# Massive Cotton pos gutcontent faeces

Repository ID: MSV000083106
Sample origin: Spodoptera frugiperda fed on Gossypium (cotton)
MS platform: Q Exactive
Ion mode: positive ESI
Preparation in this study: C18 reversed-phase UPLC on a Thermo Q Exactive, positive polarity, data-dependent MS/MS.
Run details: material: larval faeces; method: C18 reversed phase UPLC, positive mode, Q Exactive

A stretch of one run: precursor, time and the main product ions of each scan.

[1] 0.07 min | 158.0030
54.9477   3; 70.9425   4; 78.9977   11; 88.9531   2; 95.9739   6; 97.0082   18; 102.0919   11; 106.9925   75; 111.9689   36; 125.0029   100; 129.9792   11; 139.9632   6; 158.0032   5

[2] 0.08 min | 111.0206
55.0186   3; 55.0550   4; 56.9656   6; 67.0549   3; 69.0454   4; 69.0706   5; 70.0658   3; 78.9997   10; 79.0185   5; 83.0499   5; 83.0610   7; 88.0049   100; 93.0705   5; 97.0102   16

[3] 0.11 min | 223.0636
55.9366   4; 62.9903   4; 70.9395   3; 98.8646   4; 149.0237   100; 158.9708   7; 176.9724   7; 176.9807   24; 177.0550   37; 181.9026   5; 190.9182   4; 199.9967   28; 207.0323   10; 223.0639   44

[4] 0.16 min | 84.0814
52.0320   14; 56.0502   95; 71.0307   16; 72.0286   45; 84.0815   100

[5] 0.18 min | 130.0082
60.9872   4; 68.9527   3; 70.9803   2; 74.0971   2; 78.9977   40; 88.9819   2; 88.9907   3; 97.0082   100; 102.0134   6; 102.0220   3; 107.0010   2; 120.0240   35; 125.0029   6; 130.0081   9

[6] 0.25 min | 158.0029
63.0027   3; 70.9425   4; 78.9976   9; 88.9529   2; 95.9740   4; 97.0081   16; 102.0918   5; 106.9924   73; 111.9688   25; 125.0028   100; 129.9792   5; 139.9634   4; 158.0034   5

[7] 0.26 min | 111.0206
78.9997   11; 79.0186   4; 83.0610   4; 88.0049   100; 97.0101   20

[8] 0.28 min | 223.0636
84.9603   3; 149.0235   100; 158.9699   4; 176.9724   6; 176.9803   26; 177.0550   25; 199.9966   40; 204.9290   5; 207.0328   5; 209.0110   5; 223.0638   44

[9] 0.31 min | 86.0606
58.0658   12; 71.0737   13; 86.0607   100

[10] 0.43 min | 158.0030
63.0028   3; 70.9424   6; 78.9977   11; 95.9740   6; 97.0081   17; 102.0917   5; 106.9924   73; 111.9688   42; 116.9766   2; 125.0028   100; 129.9792   8; 139.9632   4; 158.0028   4

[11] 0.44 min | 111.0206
55.0549   2; 78.9997   11; 79.0185   4; 83.0609   3; 88.0049   100; 97.0101   15

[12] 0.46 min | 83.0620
53.1808   35; 53.2489   29; 53.8236   28; 56.0502   100; 57.0498   31; 72.0285   42; 75.1906   25

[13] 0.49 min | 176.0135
78.9978   9; 97.0083   11; 106.9924   85; 111.9685   2; 116.9768   4; 118.0864   4; 125.0029   100; 129.9792   2; 130.0082   3; 130.0169   4; 134.9874   2; 148.0185   3; 158.0031   59; 176.0136   24

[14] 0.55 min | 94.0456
62.0246   39; 71.0298   100; 80.0351   3

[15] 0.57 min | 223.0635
53.0045   5; 85.0652   5; 111.0984   5; 120.9747   5; 149.0235   100; 161.0409   5; 176.9805   19; 177.0547   28; 199.9967   29; 204.9278   11; 223.0638   32

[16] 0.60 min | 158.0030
63.0029   2; 70.9425   7; 78.9977   10; 88.9529   3; 95.9740   7; 97.0081   18; 102.0917   3; 106.9924   64; 111.9688   45; 125.0029   100; 129.9793   12; 139.9634   6; 158.0034   5

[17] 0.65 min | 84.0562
55.9947   4; 56.0502   11; 60.9272   4; 84.0563   100

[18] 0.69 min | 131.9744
71.0885   2; 72.9378   2; 78.9977   3; 80.9933   6; 88.0144   2; 90.9039   7; 97.0081   3; 99.0038   40; 104.0092   9; 122.0196   100; 126.9989   3

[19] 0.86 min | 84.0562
56.0502   10; 71.9418   3; 72.0283   5; 84.0563   100

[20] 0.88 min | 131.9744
80.9934   9; 90.9038   8; 97.0081   4; 97.1334   3; 99.0038   39; 104.0092   9; 113.9641   4; 122.0196   100; 126.9987   3

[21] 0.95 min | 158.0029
54.9476   2; 70.9424   5; 78.9977   10; 88.9530   3; 95.9740   5; 97.0082   18; 106.9924   65; 111.9688   44; 125.0029   100; 129.9792   11; 139.9633   7; 158.0031   4

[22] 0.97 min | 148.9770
84.9603   74; 84.9998   19; 96.1027   19; 121.0287   100

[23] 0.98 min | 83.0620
56.0502   100; 66.9419   35; 72.0286   89

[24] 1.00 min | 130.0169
60.9872   4; 66.9589   2; 68.9526   3; 78.9977   35; 88.9532   5; 97.0081   100; 102.0137   4; 102.0224   3; 106.9924   3; 107.0014   4; 120.0238   31; 125.0027   2; 130.0170   4

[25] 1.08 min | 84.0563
56.0502   12; 72.0286   6; 73.9858   4; 84.0563   100

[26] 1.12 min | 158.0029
54.9476   2; 70.9425   5; 78.9977   11; 88.9530   3; 95.9740   4; 97.0081   17; 106.9924   62; 111.9688   46; 125.0029   100; 129.9791   10; 139.9633   6; 158.0028   4

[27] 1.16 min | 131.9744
60.9396   2; 75.8962   2; 80.9934   11; 88.0143   4; 90.9037   8; 96.8790   2; 97.0082   5; 99.0038   42; 104.0092   11; 122.0196   100

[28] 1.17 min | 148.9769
68.0529   21; 84.9604   100; 95.9716   23; 121.0289   83

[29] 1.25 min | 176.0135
78.9978   6; 97.0081   12; 106.9925   78; 111.9690   2; 116.9767   3; 118.0865   4; 122.0196   5; 125.0029   100; 130.0082   3; 130.0172   5; 148.0192   3; 158.0031   56; 176.0135   22

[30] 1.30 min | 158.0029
54.9476   3; 70.9424   6; 78.9976   11; 88.9529   3; 95.9739   6; 97.0081   20; 102.0918   2; 106.9924   70; 111.9688   50; 125.0028   100; 129.9792   12; 139.9633   6; 158.0028   3
